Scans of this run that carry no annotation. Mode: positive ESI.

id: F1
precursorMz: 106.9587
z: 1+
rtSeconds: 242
masses: [74.9305, 75.0020, 59.0074, 77.0182, 88.9540, 89.0173, 60.9864, 79.0539]
heights: [100, 81, 38, 36, 29, 23, 4, 3]

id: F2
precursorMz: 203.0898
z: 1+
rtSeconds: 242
masses: [171.0626, 152.9780, 203.0887, 98.9764, 138.9120, 80.9471, 166.9975, 116.9308, 136.9828, 170.9850, 110.9762, 184.9557, 86.9503]
heights: [100, 73, 37, 22, 21, 16, 15, 10, 9, 8, 6, 5, 5]

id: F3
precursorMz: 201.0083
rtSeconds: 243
masses: [182.9385, 201.0094, 168.9561, 136.9298, 84.9575, 178.9036, 164.9683, 80.9982, 152.0516, 166.8890, 182.0036, 155.0020, 182.8753, 102.9708, 183.1399]
heights: [100, 81, 56, 52, 24, 16, 14, 14, 12, 10, 10, 7, 7, 4, 3]

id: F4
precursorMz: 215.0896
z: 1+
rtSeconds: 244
masses: [136.9314, 215.0883, 84.9590, 164.9616, 118.9214, 98.9828, 83.0455, 182.9073, 140.9137, 153.9156, 196.8955, 176.8691, 196.9606, 155.9020, 148.9641, 196.9784, 152.9226, 75.8908, 182.9603]
heights: [100, 34, 27, 15, 12, 9, 8, 8, 8, 7, 7, 6, 6, 5, 5, 5, 3, 2, 2]

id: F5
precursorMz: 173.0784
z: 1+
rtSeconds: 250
masses: [154.9739, 136.9315, 124.9645, 140.9531, 122.9480, 76.9263, 134.9420, 173.0789, 69.0694, 141.0019, 135.0282, 84.9593, 148.0234, 140.9853, 84.0108, 118.9178, 110.9931, 140.9224, 159.0059, 128.9448, 106.9531, 108.9764]
heights: [100, 99, 98, 80, 57, 53, 36, 32, 24, 18, 18, 17, 16, 14, 14, 12, 11, 11, 9, 8, 8, 8]

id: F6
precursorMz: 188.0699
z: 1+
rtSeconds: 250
masses: [117.9577, 118.9200, 136.9305, 170.0504, 165.9368, 84.9620, 126.0300]
heights: [100, 90, 76, 48, 36, 25, 17]

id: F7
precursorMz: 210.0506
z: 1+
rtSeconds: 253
masses: [210.0497, 163.9284, 157.9566, 105.0693, 87.9551, 178.9487, 173.9090, 84.9617, 191.9392, 177.9657, 135.8801, 165.0885, 158.0301, 174.8277, 137.8340, 85.0169, 163.9560]
heights: [100, 36, 35, 31, 29, 25, 23, 19, 19, 15, 13, 11, 9, 8, 6, 5, 3]

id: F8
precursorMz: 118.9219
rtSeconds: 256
masses: [101.0091, 118.9211, 84.9603, 68.9820, 86.9620, 90.9031, 90.9782, 90.9495, 62.9832]
heights: [100, 38, 16, 14, 11, 6, 5, 4, 2]

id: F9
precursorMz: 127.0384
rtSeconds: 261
masses: [127.0360, 109.0251, 95.0098, 69.0364, 92.9890, 76.9990, 110.9507, 94.9728, 124.9088, 76.9266, 108.9113, 70.9778, 109.1456, 108.9546, 69.0731]
heights: [100, 20, 13, 12, 7, 6, 6, 4, 3, 3, 3, 2, 1, 1, 1]

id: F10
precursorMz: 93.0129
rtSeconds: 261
masses: [93.0131, 75.0010, 70.9974, 74.9286, 60.9503, 76.9273, 71.0377]
heights: [100, 22, 8, 6, 5, 3, 1]

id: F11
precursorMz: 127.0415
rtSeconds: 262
masses: [109.0232, 95.0082, 108.9563, 117.9480, 109.9502, 110.9468, 76.9268, 90.9486, 113.0210, 57.9320, 109.0528, 109.0778]
heights: [100, 88, 27, 26, 21, 18, 13, 6, 5, 5, 4, 3]

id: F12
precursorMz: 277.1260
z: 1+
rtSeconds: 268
masses: [213.0741, 145.0182, 277.1238, 245.0973, 231.0569, 84.9594, 226.9041, 185.0113, 100.9895, 201.0714, 259.0933, 216.9595, 187.0560, 124.9920, 254.1170, 246.1080, 83.0114, 134.9433, 196.9187, 245.8920, 126.9740, 194.9346]
heights: [100, 71, 52, 47, 46, 42, 32, 32, 24, 24, 23, 21, 20, 20, 19, 18, 17, 15, 14, 13, 12, 12]

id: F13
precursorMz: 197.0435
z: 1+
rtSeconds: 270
masses: [98.9840, 146.9354, 146.9589, 84.9581, 102.9687, 164.9725, 148.9051, 80.9470, 115.0047, 136.9304, 123.0041, 78.9217, 117.0288, 152.8663, 147.0421, 164.9472, 100.9881, 132.9012, 160.9327, 135.0011, 197.0431, 132.9569]
heights: [100, 66, 49, 46, 39, 38, 37, 34, 33, 33, 30, 26, 25, 24, 18, 15, 15, 14, 14, 13, 11, 11]

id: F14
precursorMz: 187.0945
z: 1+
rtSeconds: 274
masses: [136.9312, 187.0938, 154.9780, 140.9255, 138.9796, 84.9599, 150.9866, 106.9521, 83.0103, 124.9672, 122.9497, 114.9649, 177.8905, 74.9289, 122.9992, 108.9752, 118.9200, 124.9902, 127.9736, 67.0549, 169.0319, 122.9780]
heights: [100, 22, 15, 13, 12, 12, 8, 7, 7, 7, 6, 6, 6, 6, 5, 5, 5, 4, 4, 3, 3, 3]

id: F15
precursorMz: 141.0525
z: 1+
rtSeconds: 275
masses: [76.9284, 76.9973, 90.9801, 79.0134, 95.0090, 78.9652, 122.9283, 122.9418, 85.0377, 94.9633, 122.9909, 108.9761, 109.0229, 124.9698, 93.9536, 69.0009, 78.9831, 95.0842, 75.0011, 112.1197, 56.9653, 65.9241]
heights: [100, 40, 26, 24, 24, 22, 19, 18, 17, 17, 17, 13, 12, 10, 10, 9, 7, 7, 6, 4, 4, 3]

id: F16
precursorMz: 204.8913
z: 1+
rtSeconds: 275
masses: [154.9763, 124.9648, 84.9608, 187.0004, 168.9914, 176.9991, 160.9157, 138.9842, 140.9230, 172.9876, 138.9597, 90.9594, 94.0626, 127.0074, 154.1226, 116.9837, 133.0447, 152.9815, 122.9143, 141.0514, 136.9234, 78.9222]
heights: [100, 46, 36, 16, 13, 12, 11, 10, 10, 10, 9, 8, 8, 8, 7, 7, 7, 6, 6, 6, 5, 5]

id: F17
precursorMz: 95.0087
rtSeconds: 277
masses: [95.0087, 92.9919, 58.9522, 67.0531, 76.9275, 75.0004, 62.9479]
heights: [100, 15, 6, 3, 3, 3, 3]

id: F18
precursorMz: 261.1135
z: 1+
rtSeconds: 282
masses: [261.1123, 243.0994, 210.9298, 224.9046, 144.1053, 137.0034, 180.9909, 226.9334, 217.0944, 215.0197, 127.0231, 230.8910, 218.1728, 196.8517, 220.7700]
heights: [100, 17, 11, 11, 6, 6, 5, 4, 2, 2, 2, 1, 1, 1, 1]

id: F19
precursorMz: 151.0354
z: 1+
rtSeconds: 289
masses: [103.0136, 88.9988, 133.0268, 119.0101, 85.9620, 55.0199, 122.9488, 118.9757, 60.9874, 58.9529, 132.9060, 100.9525, 134.9398, 56.9403, 75.0006, 134.8902, 86.9528, 84.9603, 100.9323, 118.9234, 56.9645, 104.9453]
heights: [100, 62, 49, 28, 12, 12, 11, 11, 9, 9, 9, 8, 8, 8, 8, 7, 7, 6, 5, 5, 5, 4]

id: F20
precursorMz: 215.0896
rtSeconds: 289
masses: [215.0901, 182.9377, 136.9307, 84.9584, 196.9843, 182.9128, 168.9594, 157.9304, 174.0319, 169.0196, 58.0646, 196.9243, 196.8953, 164.9593, 197.0088, 118.9191, 140.9151, 196.9431, 200.9479, 205.9448]
heights: [100, 61, 17, 11, 7, 6, 6, 5, 4, 4, 3, 3, 3, 3, 3, 2, 2, 2, 2, 2]

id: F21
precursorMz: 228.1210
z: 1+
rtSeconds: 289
masses: [228.1242, 68.9843, 196.9848, 159.9498, 177.9430]
heights: [100, 39, 17, 9, 4]

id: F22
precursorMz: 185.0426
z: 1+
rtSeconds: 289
masses: [185.0446, 122.9687, 55.0543, 136.9846, 120.9541, 152.9781, 56.9658, 148.9559, 91.0562, 166.9952, 104.9570, 137.0195]
heights: [100, 97, 91, 76, 76, 67, 56, 39, 35, 28, 14, 4]

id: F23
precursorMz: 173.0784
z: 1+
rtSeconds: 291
masses: [136.9313, 124.9640, 154.9753, 122.9495, 106.9552, 140.9565, 118.9210, 56.9655, 86.9908, 119.0770, 146.9108, 173.0763, 95.0835, 140.9993, 138.9113, 140.9219, 51.9381, 120.9481, 85.0256, 125.0215, 116.9279, 152.9812]
heights: [100, 89, 62, 51, 49, 49, 33, 14, 13, 12, 12, 11, 11, 10, 9, 8, 7, 7, 6, 5, 5, 5]

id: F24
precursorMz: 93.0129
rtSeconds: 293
masses: [93.0127, 75.0018, 74.9309, 68.9816, 60.9492, 90.9971, 84.9598, 85.9648, 64.9516, 75.0394]
heights: [100, 20, 20, 5, 4, 4, 4, 1, 1, 1]

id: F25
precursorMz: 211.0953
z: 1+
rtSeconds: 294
masses: [192.9348, 84.9610, 178.9562, 88.9523, 68.9823, 58.0432, 211.0919, 121.0066, 160.9065, 145.9059, 180.9878, 192.9764, 115.0953, 178.9119, 143.0422, 166.9425, 156.9531, 130.9451, 132.9017, 106.8824, 153.0479, 174.8743]
heights: [100, 63, 60, 44, 42, 36, 34, 34, 31, 30, 28, 27, 24, 24, 21, 20, 19, 15, 15, 15, 11, 10]

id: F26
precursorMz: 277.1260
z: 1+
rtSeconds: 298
masses: [277.1275, 259.1179, 245.1007, 145.0169, 231.0568, 101.9935, 213.0754, 162.9385, 144.9777, 208.9348, 157.8957, 226.9000, 199.0336, 200.8770, 150.9690, 186.9975, 134.9390, 227.9218, 213.0003, 185.0544, 184.8275, 112.0494]
heights: [100, 96, 58, 47, 32, 20, 17, 13, 13, 12, 10, 10, 10, 9, 8, 8, 7, 7, 6, 6, 6, 6]

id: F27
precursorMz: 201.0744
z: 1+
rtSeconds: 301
masses: [136.9318, 201.0723, 118.9188, 168.9583, 93.0120, 164.9270, 146.9609, 80.9497, 165.8895, 150.9434, 98.9757, 141.9251, 137.1494, 182.8813, 123.0091]
heights: [100, 47, 19, 12, 12, 11, 8, 8, 7, 7, 6, 4, 3, 3, 2]

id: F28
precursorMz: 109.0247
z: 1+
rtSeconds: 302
masses: [76.9291, 77.0000, 75.0008, 59.0061, 53.0372, 89.0183, 90.9790, 105.0019, 56.9895, 62.9786, 93.0351, 58.9521, 90.9899]
heights: [100, 69, 32, 31, 19, 18, 15, 10, 9, 7, 7, 5, 4]

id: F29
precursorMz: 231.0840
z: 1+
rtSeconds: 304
masses: [199.0582, 231.0835, 68.9819, 179.9051, 180.9748, 111.0478, 80.9463, 84.9585, 152.9031, 156.8869, 150.9600, 150.8745, 182.9359, 145.0210, 171.0302, 182.9792, 154.1531, 101.0229, 194.8595, 159.0146]
heights: [100, 17, 16, 15, 13, 13, 11, 11, 10, 9, 8, 8, 8, 7, 6, 5, 4, 4, 3, 3]

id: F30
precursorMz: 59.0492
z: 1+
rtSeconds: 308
masses: [59.0492, 58.9599, 58.0656, 58.9523, 58.9319, 59.2542, 59.0861, 58.9894]
heights: [100, 23, 17, 16, 5, 4, 1, 1]

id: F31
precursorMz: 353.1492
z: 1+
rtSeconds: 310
masses: [219.0550, 173.0495, 307.1404, 273.9451, 271.8476, 215.0480, 299.0273, 101.0684, 288.8844, 280.8850, 200.0544, 302.8958, 316.8910, 289.1019, 115.0052, 285.8148, 264.9757, 245.0915, 288.9964, 289.8482]
heights: [100, 32, 11, 9, 6, 6, 5, 5, 5, 4, 4, 3, 3, 3, 3, 3, 3, 2, 2, 2]

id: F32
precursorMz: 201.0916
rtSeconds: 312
masses: [168.9582, 136.9317, 182.9382, 178.9332, 150.9778, 184.9229, 123.0746, 173.0275, 169.0496, 80.9499, 168.8567, 75.0214, 137.1207, 155.0697]
heights: [100, 69, 52, 13, 11, 11, 10, 10, 9, 9, 5, 2, 2, 2]

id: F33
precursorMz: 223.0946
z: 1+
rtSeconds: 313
masses: [223.0956, 160.9188, 172.9614, 172.9354, 176.8850, 178.9139, 178.9606, 116.9097, 190.9421, 152.9774, 183.8648, 120.9558, 81.0706, 84.9588, 152.1120, 151.9283, 142.9312, 131.0029, 187.1591, 160.9662, 176.9292, 81.0807]
heights: [100, 72, 62, 53, 44, 39, 34, 30, 21, 14, 14, 13, 11, 10, 8, 7, 6, 5, 5, 5, 3, 2]

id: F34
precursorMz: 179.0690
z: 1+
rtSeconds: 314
masses: [117.0296, 84.9597, 131.0078, 179.0693, 124.9751, 134.9012, 86.9739, 82.9791, 122.9520, 161.0165, 146.9335, 88.9670, 92.9938, 118.9848, 98.9555, 160.9816, 100.9289, 98.9849, 116.9899, 121.0275, 88.9943, 134.9687]
heights: [100, 74, 62, 50, 38, 36, 35, 34, 32, 32, 31, 27, 27, 27, 26, 22, 16, 15, 14, 13, 13, 11]

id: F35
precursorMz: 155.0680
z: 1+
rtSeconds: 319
masses: [95.0087, 136.9307, 76.9979, 118.9216, 84.9593, 91.0185, 88.9521, 90.9923, 124.9659, 80.9912, 122.9491, 55.9318, 106.9547, 90.9793, 90.9000, 111.0099, 75.0003, 107.0194, 60.9858, 56.9624, 92.9918, 118.9907]
heights: [100, 38, 35, 29, 26, 26, 25, 19, 18, 18, 18, 17, 17, 15, 14, 14, 13, 12, 9, 8, 8, 7]

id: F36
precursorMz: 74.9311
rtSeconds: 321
masses: [74.9311, 62.9835, 50.9707]
heights: [100, 2, 1]

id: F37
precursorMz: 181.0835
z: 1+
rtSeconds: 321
masses: [84.9598, 134.9429, 123.0407, 60.9858, 181.0804, 116.9617, 84.0432, 150.9638, 116.9327, 133.0063, 88.9520, 72.9861, 134.8892, 116.9836, 162.9018, 152.9014, 106.9892, 162.9339, 109.0492, 84.9926]
heights: [100, 35, 28, 16, 14, 14, 13, 13, 12, 8, 8, 7, 7, 6, 5, 5, 3, 2, 2, 2]

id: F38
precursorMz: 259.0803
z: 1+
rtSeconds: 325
masses: [259.0795, 84.9597, 194.8600, 210.9279, 208.9373, 55.0551, 158.9699, 194.9514, 226.9115, 240.8848, 226.9415, 141.0423, 128.9860, 194.9098, 213.8698, 177.9110, 127.0346, 240.8525, 222.8812, 174.8782, 134.9434, 226.9683]
heights: [100, 37, 34, 33, 26, 26, 24, 21, 16, 16, 15, 15, 14, 14, 14, 13, 13, 11, 11, 8, 8, 7]

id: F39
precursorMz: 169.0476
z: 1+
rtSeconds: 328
masses: [136.9301, 118.9214, 122.9518, 120.9911, 124.9911, 105.9643, 108.9733, 133.0235, 150.9652, 106.9402, 150.9894, 89.0004, 86.9508, 123.0803, 125.0293, 57.0676, 136.9698, 56.9627, 119.0071]
heights: [100, 23, 18, 12, 11, 11, 10, 10, 8, 8, 7, 6, 5, 5, 5, 4, 4, 4, 3]

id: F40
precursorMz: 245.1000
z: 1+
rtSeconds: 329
masses: [245.0993, 84.9577, 194.8630, 227.1125, 198.9265, 169.9791, 162.9399, 203.9155, 226.9386, 98.9895, 180.8799, 226.9010, 216.9606, 180.9030, 178.9000, 198.9001, 167.0188, 185.0088, 180.9502, 183.8931, 213.0726, 157.0357]
heights: [100, 16, 12, 9, 9, 9, 6, 6, 5, 5, 5, 4, 4, 4, 4, 4, 4, 4, 4, 3, 2, 2]

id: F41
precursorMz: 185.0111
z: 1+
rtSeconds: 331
masses: [122.9664, 167.0028, 123.0103, 136.9853, 152.9792, 120.9507, 120.9907, 55.9362, 109.0499, 135.0218, 153.0356, 136.9621, 154.9174, 156.8874, 120.9301, 89.0006, 88.9482, 136.9306, 68.9818, 134.9548, 152.9001, 82.9945]
heights: [100, 90, 87, 73, 61, 55, 50, 46, 43, 39, 36, 33, 32, 25, 24, 23, 21, 21, 19, 19, 19, 17]

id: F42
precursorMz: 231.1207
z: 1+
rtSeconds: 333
masses: [231.1201, 167.0028, 166.9513, 180.9204, 123.0124, 185.0098, 199.0089, 152.9024, 184.9701, 148.9433, 195.0530, 150.9621, 154.9205, 202.9160, 198.9100, 168.9812, 198.9294, 58.0632, 84.9592, 150.8707, 154.9522, 213.8647]
heights: [100, 57, 52, 45, 27, 25, 24, 23, 23, 20, 17, 16, 16, 16, 15, 15, 14, 11, 11, 11, 10, 9]

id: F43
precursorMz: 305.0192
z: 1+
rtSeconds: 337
masses: [287.1280, 197.0122, 169.0185, 150.9704, 273.0955, 198.9948, 261.1312, 155.0005, 122.9736, 182.9945, 84.9967, 215.0203, 268.9180, 198.0163, 212.9683, 204.9052, 82.9815, 224.8888, 96.9951, 124.9906, 127.0052, 240.8887]
heights: [100, 88, 67, 47, 23, 19, 14, 9, 9, 8, 8, 7, 7, 6, 5, 5, 4, 4, 4, 4, 4, 4]

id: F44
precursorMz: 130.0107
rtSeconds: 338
masses: [115.9962, 106.9902, 124.9972, 130.0099, 84.9604, 92.9886, 83.9880, 98.9727, 74.9762, 64.9697, 70.9987, 86.9725, 97.0003, 116.0345, 116.0899, 85.0121, 125.0564, 107.0287, 98.9968]
heights: [100, 68, 65, 61, 59, 35, 33, 28, 26, 25, 24, 18, 12, 6, 6, 4, 3, 3, 3]

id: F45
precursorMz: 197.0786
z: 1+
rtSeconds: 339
masses: [123.0426, 136.9311, 119.9540, 146.9612, 68.9827, 72.0806, 83.0595, 158.9146, 178.9435, 84.9936, 84.9592, 152.8699, 146.9344, 178.9773, 197.0768, 106.9906, 109.0837, 132.9045, 143.8717, 179.0017, 119.9945, 56.9653]
heights: [100, 94, 88, 66, 60, 53, 51, 42, 41, 40, 34, 34, 33, 33, 29, 19, 14, 12, 9, 9, 8, 7]

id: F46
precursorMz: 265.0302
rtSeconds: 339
masses: [265.0306, 205.0119, 246.9432, 214.9135, 237.0301, 247.0211, 194.9163, 241.8909, 224.9311, 246.8566, 232.9227, 220.9282, 80.9492, 194.8805, 188.0918, 219.0200, 232.8959, 247.8179, 218.8679, 193.0476, 229.2873, 83.9405]
heights: [100, 17, 16, 11, 10, 9, 9, 9, 8, 8, 8, 8, 7, 6, 5, 4, 4, 3, 3, 3, 2, 2]

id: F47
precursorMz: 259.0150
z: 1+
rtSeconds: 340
masses: [194.8596, 197.0105, 169.0190, 127.0040, 155.0018, 103.0063, 183.0095, 226.9115, 196.9323, 218.8589, 154.9687, 84.9563, 84.9951, 212.9257, 150.9720, 198.9341, 150.8733, 240.9598, 125.0056, 115.0289, 241.0372, 163.0724]
heights: [100, 85, 80, 63, 52, 46, 46, 41, 31, 29, 28, 27, 27, 27, 25, 23, 22, 21, 18, 17, 13, 12]

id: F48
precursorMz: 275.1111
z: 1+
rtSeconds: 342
masses: [243.0846, 275.1115, 189.0418, 217.1054, 150.0229, 115.0761, 179.9324, 189.0614, 154.8873, 84.9593, 224.9057, 226.9580, 257.1016, 145.0171, 153.0395, 137.0102, 210.8565, 183.0139, 202.9398, 245.0411, 243.1625]
heights: [100, 92, 27, 22, 21, 20, 20, 14, 14, 14, 13, 11, 7, 7, 7, 6, 5, 4, 3, 3, 2]

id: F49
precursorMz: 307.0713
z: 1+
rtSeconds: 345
masses: [233.0706, 189.0416, 257.1004, 145.0181, 275.1161, 100.9915, 244.8440, 185.0412, 243.0127, 83.0105, 231.0567, 289.1216, 234.0738, 271.8253, 228.8516, 228.9577, 229.0248, 160.0074]
heights: [100, 15, 14, 9, 9, 8, 6, 5, 4, 4, 4, 4, 4, 2, 2, 2, 2, 2]

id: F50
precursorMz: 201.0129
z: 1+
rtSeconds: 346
masses: [136.9308, 131.9386, 140.9503, 169.0111, 201.0104, 182.9071, 168.9560, 74.9309, 159.9153, 84.9609, 139.9797, 150.9484, 151.0230, 150.9090, 123.0092, 122.9499, 69.0185, 125.0273, 138.1608, 104.9372, 118.9208]
heights: [100, 17, 13, 12, 11, 10, 10, 10, 10, 9, 8, 8, 6, 6, 6, 6, 5, 4, 4, 4, 3]

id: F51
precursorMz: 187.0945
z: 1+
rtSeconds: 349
masses: [136.9307, 138.9795, 124.9646, 84.9594, 187.0913, 155.0667, 168.9949, 154.9399, 95.9979, 154.9753, 85.0269, 97.0659, 68.9824, 114.9637, 86.9895, 76.9235, 118.9202, 140.9121, 74.9293, 140.9274, 113.0058, 124.9942]
heights: [100, 80, 40, 33, 29, 27, 27, 27, 26, 19, 17, 17, 17, 11, 8, 8, 7, 6, 5, 5, 3, 3]

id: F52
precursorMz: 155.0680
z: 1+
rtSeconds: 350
masses: [95.0085, 123.0045, 90.9031, 90.9802, 136.9305, 124.9631, 84.9596, 118.9171, 136.9769, 81.0672, 63.0006, 74.9994, 122.9313, 106.9543, 64.9989, 122.8717, 96.0289, 136.0088, 88.9972, 129.0999, 79.0102, 99.9813]
heights: [100, 49, 37, 27, 27, 23, 22, 20, 11, 10, 7, 7, 7, 6, 6, 6, 5, 5, 4, 3, 3, 2]

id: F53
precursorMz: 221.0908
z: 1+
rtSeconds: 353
masses: [120.9497, 184.9621, 202.9609, 84.9593, 188.9519, 158.9971, 152.9783, 202.9849, 148.0218, 203.0535, 116.9739, 190.0728, 174.8797, 188.9796]
heights: [100, 52, 37, 31, 30, 21, 19, 18, 18, 17, 9, 5, 4, 3]

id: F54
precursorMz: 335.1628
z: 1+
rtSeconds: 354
masses: [303.1414, 335.1662, 317.1338, 259.1168, 58.0648, 290.1790, 193.1203, 289.1255, 189.0427, 250.8381, 84.9605, 80.9444, 52.9989, 304.1254, 157.0477, 271.7594, 220.1023, 299.8890, 291.1398, 316.9184, 99.0045, 316.8951]
heights: [100, 50, 14, 10, 8, 6, 6, 5, 5, 5, 5, 4, 4, 4, 4, 4, 4, 4, 3, 3, 3, 3]

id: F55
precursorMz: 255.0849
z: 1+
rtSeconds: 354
masses: [209.0783, 255.0837, 84.9567, 204.8898, 123.0524, 180.9387, 208.9326, 160.9030, 218.9328, 206.9901, 89.0576, 191.0641, 197.0763, 195.1345, 145.0173, 223.0927, 190.9094, 130.0156, 167.9756]
heights: [100, 75, 30, 27, 27, 22, 20, 17, 16, 15, 14, 12, 11, 10, 10, 9, 9, 6, 6]

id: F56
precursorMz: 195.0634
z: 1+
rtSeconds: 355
masses: [84.9590, 116.9340, 118.9456, 195.0662, 148.9562, 130.9466, 162.9374, 89.0596, 162.9523, 142.9559, 163.0144, 134.9406, 144.9193, 176.9523, 169.8280]
heights: [100, 17, 14, 13, 11, 10, 10, 10, 9, 7, 6, 4, 4, 4, 4]

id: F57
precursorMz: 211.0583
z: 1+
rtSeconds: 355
masses: [146.9621, 123.9068, 135.9103, 211.0604, 84.9585, 178.9589, 180.9886, 179.0622, 80.9476, 164.9283, 68.9811, 192.9371, 166.9067, 174.8813, 178.9931, 167.0501, 155.9391, 147.0107, 167.0337, 135.1423, 80.9372, 119.9793]
heights: [100, 75, 72, 56, 50, 43, 40, 38, 34, 29, 29, 26, 26, 25, 19, 16, 14, 10, 10, 7, 7, 7]

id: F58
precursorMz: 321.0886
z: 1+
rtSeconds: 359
masses: [189.0436, 289.1259, 303.1410, 257.0981, 275.0806, 303.1052, 145.0180, 270.8755, 155.0669, 256.8563, 187.0291, 83.0076, 128.0239, 173.0773, 199.0762, 100.9899, 285.8739, 215.0690, 160.0522, 259.1180, 169.0483, 302.8897]
heights: [100, 79, 68, 42, 27, 26, 14, 8, 8, 7, 7, 6, 6, 6, 6, 5, 5, 5, 4, 4, 4, 4]

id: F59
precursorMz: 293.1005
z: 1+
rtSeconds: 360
masses: [261.1192, 221.8932, 171.0582, 171.0421, 201.0823, 82.9807, 275.1071, 226.9651, 152.0450, 293.0991, 224.9148, 247.0802, 128.0475, 84.9611, 129.0045, 145.0179, 274.8792, 143.0036, 257.9293, 259.1149, 136.9274, 203.0688]
heights: [100, 77, 68, 61, 60, 59, 57, 54, 54, 50, 49, 48, 48, 48, 46, 43, 39, 38, 31, 29, 29, 28]

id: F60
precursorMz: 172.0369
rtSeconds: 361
masses: [172.0375, 155.9040, 152.9264, 152.8807, 153.9796, 162.9610, 134.9367, 143.9468, 154.9704, 141.0032, 155.9298, 140.0336, 155.9705, 125.9905]
heights: [100, 16, 9, 8, 8, 4, 3, 3, 2, 2, 2, 2, 1, 1]

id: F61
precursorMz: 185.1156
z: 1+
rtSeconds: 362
masses: [136.9831, 120.9527, 185.1139, 122.9654, 152.9813, 115.0408, 148.9601, 118.9183, 108.9671, 135.0187, 166.9947, 106.9707, 104.9586, 153.0244, 135.9424, 105.0019, 130.9459, 134.9404, 120.9213, 110.9554, 74.9330, 166.9568]
heights: [100, 69, 59, 55, 47, 45, 43, 41, 37, 35, 32, 21, 20, 18, 17, 16, 16, 11, 8, 6, 6, 5]

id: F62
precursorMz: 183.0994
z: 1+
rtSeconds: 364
masses: [136.9311, 68.9813, 118.9195, 84.9598, 148.9327, 78.9209, 133.0243, 164.9375, 106.9500, 183.0983, 121.9519, 110.0588, 124.9639, 147.0383, 146.9397, 56.9629, 108.9589, 88.9983, 86.9589, 90.9055, 165.0408, 83.0483]
heights: [100, 31, 22, 21, 14, 13, 11, 9, 9, 8, 8, 8, 8, 7, 7, 6, 6, 6, 6, 6, 5, 4]

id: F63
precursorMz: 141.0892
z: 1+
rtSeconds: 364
masses: [76.9287, 116.0283, 99.0464, 90.9799, 76.9968, 107.0069, 79.0100, 136.9335, 95.0088, 109.0891, 76.9701]
heights: [100, 44, 39, 38, 31, 28, 26, 19, 12, 4, 2]

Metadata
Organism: Mus musculus
MS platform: 6545 Q-TOF LC/MS
Sample: treatment: ARDS, engineered EVs (IL10); extract: chloroform-methanol-water (1:3:1); health: ARDS; latitude and longitude as deposited: 40.00 N, 83.02 W; material: bronchoalveolar lavage fluid
Study: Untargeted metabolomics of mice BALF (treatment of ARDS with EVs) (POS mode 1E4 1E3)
